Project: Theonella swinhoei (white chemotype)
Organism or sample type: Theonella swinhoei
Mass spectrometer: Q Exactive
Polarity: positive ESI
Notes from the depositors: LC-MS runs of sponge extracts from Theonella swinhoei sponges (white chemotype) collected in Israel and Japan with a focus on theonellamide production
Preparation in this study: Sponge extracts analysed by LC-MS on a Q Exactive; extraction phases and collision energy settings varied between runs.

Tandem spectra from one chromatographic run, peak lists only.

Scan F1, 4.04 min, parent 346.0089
112.0997/9999
153.0405/3798
70.0658/2248
91.0578/1712
217.0266/1689
116.9508/834
136.0616/818
243.0057/728
229.9984/665
132.9455/658

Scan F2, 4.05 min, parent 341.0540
91.0578/9999
285.0090/4934
73.0474/2251
286.0091/1231
268.9776/1166
303.0195/586

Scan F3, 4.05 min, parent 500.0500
189.0047/9999
212.0074/6821
179.9993/3672
191.0021/2032
129.0182/1919
147.0286/1203
157.0130/1049
176.0150/929
167.0098/862
153.0125/817

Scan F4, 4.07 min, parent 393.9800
149.0232/9999
150.0266/5917
129.0183/2925
160.0603/2424
71.0862/1578
57.0707/1200
157.0132/1046
161.9610/1041
125.9611/929
191.9712/812

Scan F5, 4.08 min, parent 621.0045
225.0234/9999
241.0184/8075
182.9768/6640
223.0078/5624
251.0032/5410
338.9824/5375
320.9719/5126
266.9969/4885
364.9614/4360
269.0133/4096

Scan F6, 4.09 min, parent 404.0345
189.0048/9999
179.9995/4411
191.0022/2191
212.0075/2049
129.0183/1723
144.0072/1498
166.0021/1286
153.0125/1106
156.9968/1072
176.0152/1034

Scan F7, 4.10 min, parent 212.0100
129.0183/9999
157.0130/4411
147.0286/3906
139.0025/3374
175.0235/2863
130.0216/1145
158.0163/702
140.0061/434
176.0269/430

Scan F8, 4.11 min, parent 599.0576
213.0605/9999
195.0502/6450
185.0658/5024
257.0501/4995
239.0397/4838
229.0553/2739
145.0344/2397
283.0294/2092
189.0235/2016
187.0460/1904

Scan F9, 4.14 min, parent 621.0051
225.0235/9999
241.0183/8485
182.9766/6918
251.0028/6015
266.9972/5327
223.0076/5288
338.9825/5258
320.9715/5004
156.9974/4548
269.0143/4338

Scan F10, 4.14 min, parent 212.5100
130.0217/9999
158.0164/5673
156.9966/5087
129.0183/4880
148.0321/4121
143.0103/3093
140.0058/2883
176.0270/2842
144.0072/2724
134.0047/2450

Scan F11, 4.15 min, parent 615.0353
205.0017/9999
161.0121/8925
223.0124/7421
248.9912/6699
267.0021/4829
186.9913/3610
143.0015/3493
134.9963/2152
179.0226/1614
84.9603/1521

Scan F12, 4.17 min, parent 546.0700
267.0451/9999
311.0349/9721
147.0287/5102
355.0247/3427
129.0183/3425
175.0234/2702
157.0129/2208
293.0253/2109
195.0243/1637
312.0360/1582
